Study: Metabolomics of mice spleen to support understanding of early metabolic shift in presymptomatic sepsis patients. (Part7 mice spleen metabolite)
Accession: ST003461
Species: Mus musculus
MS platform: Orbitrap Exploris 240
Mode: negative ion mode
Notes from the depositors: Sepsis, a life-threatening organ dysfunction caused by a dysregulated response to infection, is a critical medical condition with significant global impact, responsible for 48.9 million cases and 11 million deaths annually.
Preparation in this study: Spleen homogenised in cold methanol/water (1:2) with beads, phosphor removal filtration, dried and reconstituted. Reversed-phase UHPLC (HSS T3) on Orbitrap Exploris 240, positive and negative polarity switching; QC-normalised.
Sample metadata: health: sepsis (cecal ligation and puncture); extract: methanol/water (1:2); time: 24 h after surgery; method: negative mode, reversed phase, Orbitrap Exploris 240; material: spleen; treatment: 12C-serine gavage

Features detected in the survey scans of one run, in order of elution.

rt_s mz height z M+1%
195 322.045 4.5e4 - -
196 157.872 1.2e5 - -
196 304.145 1.1e5 1 11
197 102.934 8.1e4 - -
198 338.859 7.0e4 - -
199 230.115 6.2e4 - -
201 366.943 1.6e5 1 8
201 288.084 8.3e4 - -
201 387.001 1.1e5 1 16
201 376.972 1.0e5 1 14
201 496.790 5.8e4 - -
201 276.102 5.3e4 - -
201 404.917 5.0e4 - -
201 402.920 4.3e4 - -
202 249.091 1.0e5 1 8
202 339.838 3.6e4 - -
205 102.949 2.7e5 - -
206 116.929 2.8e5 - -
206 119.908 7.0e4 - -
206 216.870 4.0e4 - -
207 89.024 2.8e5 - -
207 439.097 5.3e4 - -
209 244.130 1.6e5 1 10
210 302.147 3.9e4 - -
211 494.790 7.4e4 - -
211 498.785 5.9e4 - -
212 308.864 4.4e4 - -
213 203.104 1.8e5 1 8
213 318.016 1.5e5 - -
213 307.987 1.3e5 - -
213 297.958 8.6e4 - -
213 272.010 4.2e4 - -
214 465.787 1.3e5 - -
214 102.934 7.8e4 - -
214 299.955 5.7e4 - -
214 273.018 5.5e4 - -
214 339.838 3.7e4 - -
215 148.919 5.5e4 - -
215 116.929 2.5e5 - -
216 323.029 4.1e4 - -
216 263.866 3.9e4 - -
217 155.874 1.8e5 - -
217 484.790 4.2e4 - -
217 611.718 3.8e4 - -
219 89.024 2.7e5 - -
220 453.786 6.4e4 - -
220 500.785 4.9e4 - -
221 102.934 7.6e4 - -
222 227.901 4.0e4 - -
224 307.856 1.7e5 - -
224 511.793 1.4e5 - -
224 656.715 1.3e5 1 30
224 466.792 4.0e4 - -
227 167.021 2.0e5 - -
227 102.934 8.0e4 - -
228 165.005 1.2e5 - -
228 169.907 7.3e4 - -
228 161.926 4.0e4 - -
229 123.902 1.9e5 - -
229 179.936 1.8e5 - -
229 133.907 1.2e5 - -
229 303.913 1.0e5 - -
229 220.909 7.0e4 - -
229 122.894 5.8e4 - -
229 117.936 4.5e4 - -
230 342.997 1.7e5 - -
230 264.981 1.4e5 - -
230 360.099 1.3e5 - -
230 254.952 9.5e4 - -
230 433.949 7.7e4 1 20
230 231.020 7.6e4 - -
230 596.882 7.2e4 1 33
230 389.003 7.0e4 - -
230 332.969 5.8e4 - -
230 266.978 5.5e4 - -
230 290.929 4.7e4 - -
230 213.918 4.6e4 - -
230 392.945 4.4e4 - -
230 321.015 4.3e4 - -
230 256.948 4.1e4 - -
230 220.991 3.8e4 - -
230 292.000 3.8e4 - -
230 284.025 3.7e4 - -
230 172.830 3.6e4 - -
231 276.018 1.3e5 - -
231 265.989 4.3e4 - -
233 173.926 2.0e5 - -
233 144.923 1.9e5 - -
233 85.947 1.4e5 - -
233 293.885 1.3e5 - -
233 119.908 1.2e5 - -
233 101.934 6.6e4 - -
233 115.921 5.5e4 - -
233 134.895 5.2e4 - -
233 163.897 5.1e4 - -
233 130.936 4.4e4 - -
233 99.926 3.8e4 - -
234 123.902 1.7e5 - -
234 216.871 3.8e4 - -
236 141.912 7.1e4 - -
236 136.902 4.7e4 - -
237 89.024 2.6e5 - -
237 163.941 2.3e5 - -
237 199.899 2.1e5 - -
238 102.949 2.8e5 - -
238 145.941 5.5e4 - -
238 205.936 5.0e4 - -
238 237.930 4.4e4 - -
240 91.912 9.4e4 - -
240 102.934 7.6e4 - -
240 294.110 5.0e4 - -
242 285.073 2.8e5 - -
242 275.044 7.4e4 - -
242 353.060 6.9e4 - -
242 331.078 5.6e4 - -
242 332.031 5.6e4 - -
242 241.083 4.7e4 - -
242 606.945 4.6e4 1 27
242 444.011 4.4e4 1 26
242 399.065 4.1e4 - -
242 311.974 4.0e4 - -
242 187.109 2.8e5 1 9
242 286.081 8.6e4 - -
242 322.003 5.0e4 - -
242 284.066 3.9e4 - -
245 125.899 6.3e4 - -
247 123.902 2.0e5 - -
247 223.902 1.5e5 - -
247 252.916 1.2e5 - -
248 236.930 1.2e5 - -
249 233.931 1.7e5 - -
249 133.907 1.0e5 - -
249 98.907 3.8e4 - -
250 143.935 1.8e5 - -
250 389.003 1.7e5 1 13
250 349.868 9.9e4 1 19
250 158.908 9.5e4 - -
250 332.969 9.2e4 - -
250 146.931 7.1e4 - -
250 203.889 5.2e4 - -
250 320.864 4.7e4 - -
250 292.926 4.5e4 - -
250 101.941 2.1e5 - -
250 596.882 1.7e5 1 30
250 266.978 1.3e5 - -
250 287.987 8.4e4 - -
250 292.000 8.3e4 - -
250 256.949 7.2e4 - -
250 166.051 6.1e4 - -
250 594.887 3.7e4 - -
251 273.015 1.7e5 - -
251 404.109 1.4e5 1 14
251 681.971 1.2e5 1 38
251 608.122 1.2e5 - -
251 103.920 1.1e5 - -
251 392.945 9.6e4 - -
251 387.943 8.5e4 1 23
251 87.925 8.4e4 - -
251 523.032 7.4e4 1 28
251 130.087 6.9e4 - -
251 317.021 6.7e4 - -
251 396.076 6.6e4 - -
251 344.005 6.4e4 - -
251 489.199 6.1e4 - -
251 507.037 6.1e4 - -
251 693.210 5.8e4 - -
251 508.184 5.4e4 - -
251 230.012 5.1e4 - -
251 423.095 4.6e4 - -
251 106.944 4.4e4 - -
251 767.211 4.4e4 - -
251 246.056 4.2e4 - -
251 157.931 4.1e4 - -
251 560.043 3.8e4 - -
252 220.991 2.7e5 - -
252 284.026 2.7e5 1 12
252 852.300 1.8e5 1 40
252 559.181 1.4e5 1 27
252 421.948 1.3e5 - -
252 576.283 1.3e5 - -
252 377.151 1.2e5 - -
252 89.941 1.2e5 - -
252 306.080 1.1e5 - -
252 377.089 9.8e4 - -
252 255.960 8.9e4 - -
252 222.988 8.8e4 - -
252 232.028 8.3e4 - -
252 248.023 7.1e4 - -
252 363.107 7.1e4 - -
252 219.983 7.1e4 - -
252 257.957 7.0e4 - -
252 229.025 6.9e4 - -
252 288.996 6.3e4 - -
252 314.114 6.2e4 - -
252 333.977 5.9e4 - -
252 274.023 5.9e4 - -
252 481.165 5.8e4 - -
252 519.038 5.3e4 - -
252 217.004 5.0e4 - -
252 256.031 4.9e4 - -
252 571.132 4.7e4 - -
252 314.094 4.4e4 - -
252 401.198 4.3e4 - -
252 431.954 4.2e4 - -
252 722.212 4.0e4 - -
252 213.010 3.9e4 - -
252 486.043 3.8e4 - -
252 263.994 3.7e4 - -
252 443.193 3.6e4 - -
252 403.087 8.5e4 - -
252 219.081 8.5e4 - -
252 373.076 7.2e4 - -
252 419.082 6.3e4 - -
252 299.007 5.8e4 - -
252 293.008 5.0e4 - -
252 319.036 4.9e4 - -
252 187.030 3.8e4 - -
253 254.952 1.1e5 - -
253 317.998 8.0e4 - -
253 213.918 7.7e4 - -
253 464.063 5.7e4 - -
253 307.969 5.5e4 - -
253 538.876 4.5e4 - -
253 423.948 4.2e4 - -
253 542.079 4.2e4 - -
253 114.918 3.6e4 - -
254 136.910 1.7e5 - -
254 235.076 1.1e5 - -
254 128.878 1.1e5 - -
254 172.868 9.4e4 - -
254 290.929 4.8e4 - -
254 193.877 4.1e4 - -
254 583.874 4.0e4 - -
254 343.946 3.7e4 - -
254 180.900 1.7e5 - -
254 126.881 1.5e5 - -
254 170.871 1.4e5 - -
254 136.863 1.1e5 - -
254 465.787 8.7e4 - -
254 162.893 8.2e4 - -
254 326.830 7.3e4 - -
254 160.893 6.2e4 - -
254 153.900 5.9e4 - -
254 138.907 5.8e4 - -
254 182.897 5.8e4 - -
254 248.887 5.6e4 - -
254 197.890 5.4e4 - -
254 656.715 5.3e4 - -
254 189.858 5.1e4 - -
254 159.894 4.8e4 - -
254 210.884 4.6e4 - -
254 149.887 4.5e4 - -
254 156.895 4.5e4 - -
254 496.790 4.5e4 - -
254 207.919 3.7e4 - -
254 164.895 3.7e4 - -
254 92.920 3.7e4 - -
254 158.893 3.7e4 - -
254 190.888 3.6e4 - -
255 511.793 1.2e5 - -
255 362.042 6.2e4 - -
255 352.013 5.8e4 - -
256 223.902 1.2e5 - -
256 341.984 5.5e4 - -
257 274.973 1.8e5 - -
257 130.051 1.5e5 - -
257 264.945 1.3e5 - -
257 234.956 9.5e4 - -
257 279.954 8.9e4 - -
257 380.886 7.5e4 - -
257 325.959 5.2e4 - -
257 88.040 4.9e4 - -
257 310.950 4.8e4 - -
257 300.921 4.1e4 - -
257 266.942 4.1e4 - -
257 397.889 3.7e4 - -
257 302.943 3.7e4 - -
258 303.914 9.7e4 - -
258 587.353 9.6e4 1 33
258 153.913 9.2e4 - -
258 217.083 1.3e5 - -
258 248.904 1.2e5 - -
258 129.867 9.4e4 - -
258 238.875 9.3e4 - -
258 293.885 8.8e4 - -
258 252.916 7.3e4 1 13
258 275.919 7.1e4 - -
258 117.019 6.7e4 - -
258 265.890 5.7e4 - -
258 173.093 4.6e4 - -
258 220.909 3.9e4 - -
258 240.872 3.7e4 - -
259 808.419 7.9e4 - -
259 275.880 6.3e4 - -
259 211.918 5.9e4 - -
259 234.927 5.4e4 - -
259 185.057 5.2e4 - -
259 285.909 4.4e4 - -
260 126.881 1.7e5 - -
260 238.858 6.4e4 - -
261 163.847 1.2e5 - -
261 199.899 1.1e5 - -
261 231.871 8.6e4 - -
261 187.874 8.3e4 - -
261 165.844 4.6e4 - -
261 283.856 4.2e4 - -
261 242.887 4.1e4 - -
261 229.874 2.4e5 - -
261 219.845 1.8e5 - -
261 161.850 1.1e5 - -
261 219.863 1.1e5 - -
261 209.834 8.9e4 - -
261 255.822 6.5e4 - -
261 213.873 6.4e4 - -
261 248.887 6.3e4 - -
261 197.808 6.0e4 - -
261 123.878 5.9e4 - -
261 352.853 5.8e4 - -
261 257.819 5.7e4 - -
261 189.871 5.6e4 - -
261 453.786 5.5e4 - -
261 265.851 4.7e4 - -
261 228.846 4.4e4 - -
261 498.785 4.2e4 - -
261 168.836 3.6e4 - -
262 155.874 1.8e5 - -
262 221.842 1.2e5 - -
262 187.861 1.1e5 - -
262 170.833 6.0e4 - -
262 197.890 5.7e4 - -
262 195.811 5.4e4 - -
262 193.877 5.4e4 - -
262 656.715 5.1e4 1 27
262 253.965 4.5e4 - -
262 199.805 3.8e4 - -
263 395.241 2.3e5 - -
263 240.855 5.3e4 - -
263 137.036 5.0e4 - -
263 207.919 4.7e4 - -
263 149.887 4.1e4 - -
263 496.790 3.6e4 - -
263 315.204 1.0e5 - -
263 407.009 8.2e4 - -
263 362.012 6.3e4 - -
263 396.980 5.1e4 - -
264 341.984 2.5e5 1 23
264 352.013 2.4e5 - -
264 244.130 1.4e5 - -
264 262.060 1.3e5 - -
264 345.214 1.2e5 - -
264 188.941 1.2e5 1 17
264 317.044 1.1e5 - -
264 307.016 1.1e5 - -
264 340.076 1.0e5 - -
264 339.838 8.2e4 - -
264 354.010 7.7e4 - -
264 319.045 7.4e4 - -
265 582.280 2.4e5 1 32
265 187.109 2.3e5 - -
265 305.940 1.5e5 - -
265 483.928 1.4e5 1 30
265 315.968 1.4e5 - -
265 331.112 1.3e5 - -
265 215.104 1.2e5 - -
265 497.110 1.2e5 - -
265 343.995 1.0e5 - -
265 487.082 9.3e4 - -
265 370.994 7.9e4 - -
265 191.020 7.7e4 - -
265 229.937 6.4e4 - -
265 334.005 6.3e4 - -
265 425.922 5.7e4 - -
265 157.931 5.2e4 - -
265 185.947 5.2e4 - -
265 317.966 4.4e4 - -
265 280.999 3.9e4 - -
265 314.960 7.3e4 - -
265 175.942 5.2e4 - -
265 396.919 3.9e4 - -
266 381.189 2.3e5 - -
266 302.136 4.6e4 - -
266 360.965 4.1e4 - -
267 349.988 2.2e5 - -
267 339.959 1.6e5 - -
267 329.930 8.9e4 - -
267 231.099 1.4e5 - -
267 653.317 1.2e5 - -
267 213.088 7.6e4 - -
267 304.990 3.6e4 - -
268 364.003 2.1e5 - -
268 126.881 2.0e5 - -
268 353.974 1.9e5 - -
268 306.008 1.3e5 - -
268 316.036 1.2e5 - -
268 343.946 1.1e5 - -
268 217.083 9.2e4 - -
268 185.845 8.6e4 - -
268 345.942 7.7e4 - -
268 173.093 6.9e4 - -
268 355.972 5.8e4 - -
